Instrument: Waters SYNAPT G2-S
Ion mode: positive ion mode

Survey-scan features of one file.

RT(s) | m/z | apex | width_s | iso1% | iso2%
346 | 304.119 | 4.2e2 | 11 | - | -
346 | 542.557 | 4.1e2 | 8 | - | -
346 | 790.579 | 3.9e2 | 13 | - | -
347 | 388.117 | 7.3e2 | 33 | - | -
347 | 405.208 | 6.3e2 | 7 | - | -
347 | 167.069 | 5.0e2 | 8 | - | -
347 | 167.034 | 4.5e2 | 26 | - | -
348 | 400.170 | 8.0e2 | 34 | - | -
348 | 308.148 | 6.6e2 | 69 | - | -
348 | 549.254 | 6.0e2 | 34 | - | -
348 | 270.020 | 5.3e2 | 7 | - | -
348 | 296.127 | 5.1e2 | 22 | - | -
348 | 285.211 | 4.6e2 | 17 | - | -
348 | 635.403 | 4.6e2 | 4 | - | -
348 | 362.193 | 4.1e2 | 20 | - | -
349 | 194.115 | 9.0e2 | 21 | - | -
349 | 361.126 | 6.8e2 | 13 | - | -
349 | 349.133 | 6.7e2 | 31 | - | -
349 | 473.337 | 6.1e2 | 36 | - | -
349 | 335.136 | 6.0e2 | 60 | - | -
349 | 489.200 | 4.9e2 | 16 | - | -
349 | 398.120 | 4.7e2 | 16 | - | -
349 | 299.106 | 4.6e2 | 13 | - | -
349 | 421.227 | 4.3e2 | 9 | - | -
349 | 598.308 | 4.0e2 | 13 | - | -
350 | 613.176 | 7.2e2 | 5 | - | -
350 | 458.156 | 6.5e2 | 18 | - | -
350 | 395.188 | 5.0e2 | 29 | - | -
350 | 313.103 | 5.0e2 | 49 | - | -
351 | 328.153 | 7.2e2 | 13 | - | -
351 | 424.356 | 5.4e2 | 46 | - | -
351 | 183.082 | 4.9e2 | 9 | - | -
351 | 485.199 | 4.3e2 | 17 | - | -
351 | 340.118 | 4.1e2 | 20 | - | -
351 | 251.097 | 4.1e2 | 16 | - | -
352 | 325.184 | 5.6e2 | 8 | - | -
352 | 284.991 | 5.5e2 | 15 | - | -
352 | 374.120 | 5.4e2 | 22 | - | -
352 | 333.187 | 5.4e2 | 25 | - | -
352 | 517.362 | 4.7e2 | 27 | - | -
353 | 150.025 | 6.5e2 | 38 | - | -
353 | 209.087 | 6.4e2 | 8 | - | -
353 | 471.171 | 6.0e2 | 12 | - | -
353 | 356.113 | 5.5e2 | 21 | - | -
353 | 488.138 | 5.5e2 | 32 | - | -
353 | 353.130 | 4.6e2 | 12 | - | -
353 | 139.073 | 4.4e2 | 41 | - | -
354 | 387.082 | 7.5e2 | 10 | - | -
354 | 415.166 | 6.9e2 | 12 | - | -
354 | 223.103 | 5.9e2 | 17 | - | -
354 | 227.108 | 5.9e2 | 25 | - | -
354 | 416.129 | 5.7e2 | 22 | - | -
354 | 195.080 | 5.0e2 | 15 | - | -
354 | 565.230 | 4.8e2 | 13 | - | -
354 | 274.073 | 4.6e2 | 13 | - | -
354 | 360.215 | 4.3e2 | 8 | - | -
354 | 191.034 | 4.2e2 | 8 | - | -
355 | 439.168 | 9.9e2 | 12 | - | -
355 | 305.101 | 6.4e2 | 10 | - | -
355 | 540.438 | 4.7e2 | 8 | - | -
357 | 472.165 | 7.0e2 | 51 | - | -
357 | 600.464 | 5.9e2 | 8 | - | -
357 | 366.404 | 5.0e2 | 102 | - | -
357 | 267.118 | 4.8e2 | 34 | - | -
357 | 300.122 | 4.4e2 | 20 | - | -
357 | 615.198 | 4.4e2 | 19 | - | -
357 | 433.157 | 4.3e2 | 20 | - | -
359 | 353.209 | 5.6e2 | 5 | - | -
359 | 702.525 | 5.4e2 | 44 | - | -
359 | 781.138 | 4.1e2 | 30 | - | -
360 | 311.169 | 6.4e2 | 11 | - | -
360 | 178.948 | 5.6e2 | 36 | - | -
360 | 277.112 | 5.0e2 | 8 | - | -
360 | 193.050 | 4.6e2 | 13 | - | -
360 | 433.175 | 4.5e2 | 16 | - | -
362 | 126.076 | 5.1e2 | 16 | - | -
362 | 118.063 | 5.1e2 | 48 | - | -
362 | 181.105 | 4.8e2 | 23 | - | -
362 | 261.127 | 4.8e2 | 15 | - | -
362 | 196.076 | 4.1e2 | 32 | - | -
363 | 366.154 | 8.1e2 | 14 | - | -
363 | 347.068 | 5.4e2 | 7 | - | -
363 | 276.083 | 4.7e2 | 9 | - | -
363 | 242.280 | 4.4e2 | 18 | - | -
364 | 485.198 | 4.6e2 | 11 | - | -
365 | 799.241 | 6.8e2 | 9 | - | -
365 | 385.123 | 6.7e2 | 101 | - | -
366 | 360.147 | 5.2e2 | 21 | - | -
367 | 407.330 | 5.8e2 | 42 | - | -
367 | 247.163 | 5.1e2 | 40 | - | -
367 | 665.411 | 4.7e2 | 9 | - | -
368 | 373.181 | 4.1e2 | 9 | - | -
369 | 247.036 | 6.6e2 | 117 | - | -
370 | 325.144 | 4.4e2 | 13 | - | -
371 | 429.088 | 5.3e2 | 17 | - | -
373 | 361.117 | 8.3e2 | 8 | - | -
373 | 479.213 | 6.9e2 | 4 | - | -
373 | 347.110 | 6.3e2 | 27 | - | -
373 | 473.338 | 5.2e2 | 47 | - | -
373 | 104.069 | 5.1e2 | 10 | - | -
373 | 461.196 | 4.7e2 | 25 | - | -
373 | 577.362 | 4.4e2 | 41 | - | -
373 | 337.230 | 4.4e2 | 9 | - | -
374 | 262.106 | 5.3e2 | 18 | - | -
374 | 433.174 | 5.2e2 | 12 | - | -
375 | 388.122 | 9.1e2 | 18 | - | -
375 | 320.111 | 7.8e2 | 20 | - | -
375 | 150.026 | 7.3e2 | 29 | - | -
375 | 349.134 | 7.1e2 | 15 | - | -
375 | 351.151 | 6.6e2 | 20 | - | -
375 | 197.078 | 6.3e2 | 23 | - | -
375 | 395.189 | 6.3e2 | 21 | - | -
375 | 305.112 | 6.0e2 | 34 | - | -
375 | 184.094 | 5.9e2 | 8 | - | -
375 | 464.225 | 5.0e2 | 6 | - | -
375 | 349.323 | 4.9e2 | 10 | - | -
375 | 371.104 | 4.5e2 | 8 | - | -
375 | 343.117 | 4.0e2 | 8 | - | -
376 | 341.013 | 6.9e2 | 68 | - | -
376 | 400.076 | 5.1e2 | 26 | - | -
376 | 314.100 | 5.0e2 | 18 | - | -
376 | 296.164 | 4.9e2 | 8 | - | -
376 | 200.089 | 4.9e2 | 21 | - | -
376 | 187.142 | 4.6e2 | 23 | - | -
376 | 474.458 | 4.5e2 | 40 | - | -
376 | 445.286 | 4.5e2 | 9 | - | -
377 | 347.070 | 6.4e2 | 19 | - | -
377 | 530.520 | 5.9e2 | 82 | - | -
377 | 401.097 | 5.1e2 | 35 | - | -
377 | 448.129 | 4.5e2 | 14 | - | -
377 | 319.056 | 4.4e2 | 18 | - | -
377 | 598.309 | 4.2e2 | 11 | - | -
377 | 486.110 | 4.1e2 | 8 | - | -
378 | 387.082 | 6.1e2 | 18 | - | -
378 | 169.047 | 5.8e2 | 37 | - | -
378 | 365.152 | 5.1e2 | 17 | - | -
378 | 195.080 | 4.8e2 | 42 | - | -
378 | 485.200 | 4.5e2 | 16 | - | -
378 | 453.200 | 4.2e2 | 12 | - | -
378 | 329.041 | 4.1e2 | 23 | - | -
378 | 204.099 | 4.1e2 | 5 | - | -
379 | 355.092 | 5.9e2 | 57 | - | -
379 | 300.084 | 5.7e2 | 13 | - | -
379 | 407.180 | 5.2e2 | 10 | - | -
379 | 778.643 | 4.6e2 | 31 | - | -
379 | 376.209 | 4.5e2 | 5 | - | -
379 | 429.234 | 4.0e2 | 29 | - | -
380 | 317.083 | 7.9e2 | 7 | - | -
380 | 294.141 | 7.6e2 | 14 | - | -
380 | 348.081 | 7.3e2 | 6 | - | -
380 | 306.043 | 7.0e2 | 23 | - | -
380 | 288.122 | 5.7e2 | 40 | - | -
380 | 335.336 | 5.5e2 | 84 | - | -
380 | 340.152 | 5.1e2 | 13 | - | -
380 | 380.169 | 5.0e2 | 18 | - | -
380 | 221.085 | 4.9e2 | 13 | - | -
380 | 339.368 | 4.5e2 | 9 | - | -
380 | 109.063 | 4.4e2 | 11 | - | -
380 | 260.056 | 4.3e2 | 7 | - | -
380 | 189.055 | 4.3e2 | 20 | - | -
380 | 637.293 | 4.0e2 | 14 | - | -
381 | 361.120 | 1.1e3 | 20 | - | -
381 | 387.092 | 1.0e3 | 22 | - | -
381 | 431.158 | 8.7e2 | 15 | - | -
381 | 415.166 | 7.3e2 | 39 | - | -
381 | 307.041 | 6.8e2 | 7 | - | -
381 | 325.181 | 6.5e2 | 22 | - | -
381 | 243.130 | 6.1e2 | 36 | - | -
381 | 333.186 | 5.6e2 | 9 | - | -
381 | 388.078 | 5.2e2 | 18 | - | -
381 | 162.110 | 4.8e2 | 26 | - | -
381 | 381.162 | 4.6e2 | 17 | - | -
381 | 443.328 | 4.6e2 | 7 | - | -
381 | 334.069 | 4.5e2 | 8 | - | -
381 | 371.222 | 4.4e2 | 8 | - | -
382 | 227.107 | 6.6e2 | 109 | - | -
382 | 263.096 | 6.1e2 | 15 | - | -
382 | 373.180 | 4.7e2 | 22 | - | -
382 | 327.196 | 4.6e2 | 61 | - | -
382 | 443.106 | 4.6e2 | 21 | - | -
382 | 356.111 | 4.6e2 | 51 | - | -
382 | 248.092 | 4.0e2 | 4 | - | -
383 | 276.093 | 6.3e2 | 8 | - | -
383 | 391.147 | 6.0e2 | 21 | - | -
383 | 390.163 | 5.9e2 | 30 | - | -
383 | 432.102 | 5.3e2 | 10 | - | -
383 | 389.107 | 5.2e2 | 50 | - | -
383 | 476.297 | 4.9e2 | 16 | - | -
383 | 471.172 | 4.4e2 | 27 | - | -
383 | 461.200 | 4.3e2 | 17 | - | -
384 | 399.244 | 8.3e2 | 140 | - | -
384 | 474.129 | 6.7e2 | 67 | - | -
384 | 260.090 | 6.2e2 | 10 | - | -
384 | 537.159 | 5.5e2 | 60 | - | -
384 | 317.041 | 4.6e2 | 28 | - | -
384 | 424.196 | 4.6e2 | 6 | - | -
384 | 362.081 | 4.0e2 | 8 | - | -
385 | 308.148 | 8.8e2 | 31 | - | -
385 | 409.175 | 7.0e2 | 55 | - | -
385 | 385.287 | 6.6e2 | 9 | - | -
